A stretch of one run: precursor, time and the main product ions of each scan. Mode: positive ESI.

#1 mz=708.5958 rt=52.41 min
Peak m/z|Relative intensity
183.9778|100
184.9685|36
185.9913|26
186.9339|3
652.4643|2
663.5323|2
690.6740|10
691.5232|3

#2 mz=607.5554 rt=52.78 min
Peak m/z|Relative intensity
135.0059|10
135.9928|7
137.0660|8
149.0402|7
151.1319|10
153.1328|6
165.0912|8
179.1093|8
247.2439|16
248.2308|18
249.1941|11
250.2516|7
265.1736|75
266.1913|100
267.2030|57
268.1880|28
269.2141|7
277.2616|6
294.1794|21
296.2841|13
321.2421|11
322.2268|20
323.3159|10
324.3564|8
532.5969|18
533.5971|13
551.5027|18
589.5815|16

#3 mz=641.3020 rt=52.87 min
Peak m/z|Relative intensity
249.2141|3
267.2490|68
340.0319|28
622.7609|3
624.2565|100

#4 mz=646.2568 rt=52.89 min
Peak m/z|Relative intensity
259.2530|4
265.1988|9
271.1925|4
338.6799|4
339.4098|5
361.3960|7
404.4262|9
458.3925|8
533.5975|4
550.6142|4
564.2570|5
572.8907|6
574.5168|17
584.5982|7
587.6798|10
588.6302|8
590.5027|9
593.6048|4
601.4113|5
603.7936|7
609.6583|6
610.6354|5
614.7344|9
617.2226|9
618.6339|6
627.7008|41
628.6796|100
629.5123|36

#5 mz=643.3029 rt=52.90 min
Peak m/z|Relative intensity
267.2330|35
268.2578|12
269.2303|10
340.0231|9
340.9832|6
342.0567|15
359.3706|2
624.3638|4
626.1891|100

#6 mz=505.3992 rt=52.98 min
Peak m/z|Relative intensity
123.0437|3
151.1039|4
173.0704|2
225.1193|5
237.1346|2
249.3055|3
324.6679|2
333.3675|3
337.3406|6
347.3601|3
363.3890|3
391.4655|3
393.3615|3
417.2432|4
429.3494|3
435.7409|3
439.4753|4
446.4250|3
447.4381|8
449.4458|7
460.4966|3
462.1927|3
468.4572|2
469.4938|6
487.4691|100
488.3840|23
496.5353|3
497.2315|10

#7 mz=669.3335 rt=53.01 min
Peak m/z|Relative intensity
146.9816|87
164.0554|7
283.2622|10
348.2762|10
350.3193|6
352.6687|6
429.4628|6
499.8737|7
522.5254|9
523.5336|11
544.5063|100
545.5091|73
560.9752|7

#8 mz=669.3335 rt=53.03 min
Peak m/z|Relative intensity
361.2249|3
522.7225|5
523.6010|3
531.6898|3
544.5825|100
545.6115|75
571.5585|4
579.7543|3
584.6177|2
593.5186|2
610.6235|2
611.5881|6
613.7668|2
625.6868|4
650.7516|7
651.5621|20
652.6398|8

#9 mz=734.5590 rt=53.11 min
Peak m/z|Relative intensity
183.9917|100
185.0051|26
185.9997|10
350.2867|6
385.3273|3
716.7165|3

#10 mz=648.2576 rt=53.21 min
Peak m/z|Relative intensity
227.0321|4
383.3508|4
434.3833|5
435.3922|6
456.3151|5
462.4883|5
464.5321|4
516.5630|6
532.3990|8
536.3950|7
547.5388|7
552.6210|5
586.7847|4
587.7086|8
588.4880|13
589.6342|5
590.5778|5
591.6747|34
592.5462|100
603.8462|5
605.9367|8
612.6108|10
613.5480|11
618.8874|6
628.1492|5
629.9044|22
630.7418|37
631.7256|7

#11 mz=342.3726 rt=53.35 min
Peak m/z|Relative intensity
109.0545|5
165.1144|3
167.0959|5
282.2473|6
284.2109|4
301.0226|12
313.0498|4
325.3608|100
326.8281|6

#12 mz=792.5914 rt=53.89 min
Peak m/z|Relative intensity
184.0194|77
505.2593|3
508.5088|3
605.6529|10
606.6743|17
607.6706|100
650.7338|2
651.7087|21
694.6606|2
732.6885|3
733.7419|7
734.7800|2
743.4012|3
749.6697|3
774.9462|3

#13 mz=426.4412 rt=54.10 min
Peak m/z|Relative intensity
110.9946|7
165.1370|8
177.1358|8
185.2041|8
241.1693|14
251.1719|10
267.2444|12
288.3352|8
293.3134|7
295.2911|21
298.3522|12
300.1918|9
339.2414|7
353.3230|20
364.3886|18
366.3684|17
369.4281|22
381.4421|7
383.2754|7
390.4153|10
391.3773|17
394.4557|31
396.3787|12
397.0647|14
408.4398|100
409.4595|95
410.2960|7
416.9347|7

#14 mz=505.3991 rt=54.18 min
Peak m/z|Relative intensity
161.1101|3
163.1443|3
209.1572|3
221.1351|3
253.2291|5
281.0422|2
301.1207|3
305.3451|3
309.1963|3
311.2809|3
319.3155|3
375.3309|4
381.3170|3
402.1839|2
433.4476|6
439.4581|9
447.4545|9
449.3405|9
459.4705|8
462.5087|3
463.4221|4
469.4356|6
477.4814|3
487.4094|100
488.4241|27
489.2730|7
496.7562|9
497.5201|6

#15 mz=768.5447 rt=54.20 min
Peak m/z|Relative intensity
95.0851|3
146.9818|100
184.0734|53
185.0768|3
265.2521|2
339.2892|5
340.2927|8
341.2947|4
453.2376|4
467.2532|2
563.5032|57
585.4848|86
626.5201|2
627.5259|18
670.4736|4
709.4763|27
768.5536|10

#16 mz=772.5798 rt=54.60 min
Peak m/z|Relative intensity
183.9993|100
386.3284|4
387.3602|2
506.2948|3
630.6013|10
631.6093|11
648.6078|9
649.5945|5
712.6364|3
727.6186|4
728.5953|51
729.5912|50

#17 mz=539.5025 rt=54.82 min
Peak m/z|Relative intensity
521.5278|100
522.5794|6

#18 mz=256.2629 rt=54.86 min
Peak m/z|Relative intensity
81.1078|3
88.0246|9
96.1332|5
99.0127|3
102.1323|4
111.9791|5
114.1258|7
122.0691|5
123.1666|7
123.9994|7
137.9868|7
153.0555|15
179.1443|16
194.0806|9
196.1475|39
197.1817|9
203.1683|25
210.1944|22
213.2617|6
214.2155|20
222.1088|4
224.1065|4
238.1863|70
239.2047|100

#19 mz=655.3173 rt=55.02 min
Peak m/z|Relative intensity
281.2642|100
340.0987|32
369.3828|7
371.4088|2
467.4714|3
508.7573|3
509.6634|26
531.6340|7
534.6816|4
597.6488|3
598.6368|3
599.5143|9
619.7181|4
627.7296|4
636.5979|18
637.7387|42
638.3629|97

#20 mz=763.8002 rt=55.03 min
Peak m/z|Relative intensity
124.9997|3
148.9909|2
152.1957|2
184.0733|100
185.0769|24
186.0779|15
382.4042|32
528.2296|2
578.5189|5
601.5127|3
665.4551|11

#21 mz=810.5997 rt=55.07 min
Peak m/z|Relative intensity
183.9959|100
185.0699|3
522.4713|2
625.6327|7
627.6094|2
687.5603|3
750.7032|6
751.6324|13
792.7662|3

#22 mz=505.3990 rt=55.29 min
Peak m/z|Relative intensity
111.1366|4
121.1015|3
135.0670|3
151.1232|8
163.1845|3
193.1643|5
205.2181|3
253.2801|5
267.2915|13
279.2888|3
281.2687|15
283.3007|4
309.2540|4
351.6841|4
361.4263|2
364.4238|2
419.4432|3
427.4812|3
445.4029|8
446.5344|4
447.4933|5
449.3586|4
459.5586|4
464.4855|3
470.5587|2
487.4782|100
488.5103|38
497.2217|7

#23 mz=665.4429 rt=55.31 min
Peak m/z|Relative intensity
216.8935|3
265.0145|2
311.2916|2
351.3312|23
369.3122|15
371.0377|2
436.3564|2
437.1711|2
439.3487|4
455.3130|3
466.3463|3
471.1024|3
520.8373|2
553.4792|3
589.5764|2
601.7390|3
605.6449|4
607.6493|22
609.3661|70
613.5928|4
630.1234|8
630.7809|8
633.8951|4
646.6533|13
647.5908|100
648.6237|21
650.6153|3
656.5487|4

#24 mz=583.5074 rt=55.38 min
Peak m/z|Relative intensity
131.0647|3
135.0490|4
171.1166|4
175.0106|4
185.1131|5
189.1065|4
199.1406|5
201.1284|7
203.1678|10
257.1868|4
267.1638|6
269.2554|21
271.2193|6
277.2009|7
279.2206|100
285.1398|18
287.2487|3
425.3867|7
471.4839|3
491.5798|15
509.5735|9
523.4415|4
525.4747|6
527.3873|18
535.4826|4
547.5435|7
565.5625|46
566.6545|5

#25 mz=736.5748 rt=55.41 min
Peak m/z|Relative intensity
124.9997|2
184.0733|100
185.0768|25
186.0775|12

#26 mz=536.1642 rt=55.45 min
Peak m/z|Relative intensity
147.0657|14
149.0448|45
167.0554|5
221.0844|13
223.0638|10
225.0431|3
239.0949|4
281.0512|100
299.0618|68
326.9661|13
341.0178|16
344.9766|17
355.0702|3
359.0287|11
415.0369|51
503.1074|3

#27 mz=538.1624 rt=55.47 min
Peak m/z|Relative intensity
147.0656|23
149.0448|77
150.0436|9
151.0415|21
167.0554|8
221.0843|16
223.0655|13
225.0585|6
239.0951|6
281.0511|91
282.0516|43
283.0484|100
299.0617|58
300.0621|29
301.0591|73
326.9650|7
328.9633|17
341.0188|7
343.0155|22
344.9758|9
345.9766|6
346.9737|21
359.0287|6
361.0261|14
415.0363|11
416.0374|15
417.0348|86
505.1073|6

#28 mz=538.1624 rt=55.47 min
Peak m/z|Relative intensity
281.0480|8
282.0645|4
283.0610|11
299.0633|2
301.0778|3
504.3485|2
505.1909|41
521.1572|100

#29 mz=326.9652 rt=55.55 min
Peak m/z|Relative intensity
98.0869|6
99.0487|7
113.0320|8
133.0431|12
149.0287|7
164.9890|15
166.0981|7
175.0222|20
220.1241|9
221.0421|3
229.1263|7
233.0164|6
239.1890|9
249.9875|13
251.0535|100
253.1212|5
266.1079|10
267.0688|29
269.0692|3
271.3168|7
284.1324|4
285.0384|15
291.2163|4
293.2293|5
295.2688|9
298.2652|4
309.3375|94
310.2970|14

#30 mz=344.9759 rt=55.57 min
Peak m/z|Relative intensity
97.0760|24
107.1075|66
140.0677|49
149.1979|13
153.1093|43
161.0271|35
196.1023|42
201.1596|26
219.1770|87
237.1145|52
261.2565|67
308.7654|46
310.3526|40
327.3372|100
328.3380|69
330.0217|78

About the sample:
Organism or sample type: Homo sapiens
MS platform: LTQ Orbitrap Velos
Sample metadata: material: Calu-3 2B4 cells; method: lipidomics, positive mode; time: 18 hours; treatment: MERS-CoV delta4b mutant infection
Dataset: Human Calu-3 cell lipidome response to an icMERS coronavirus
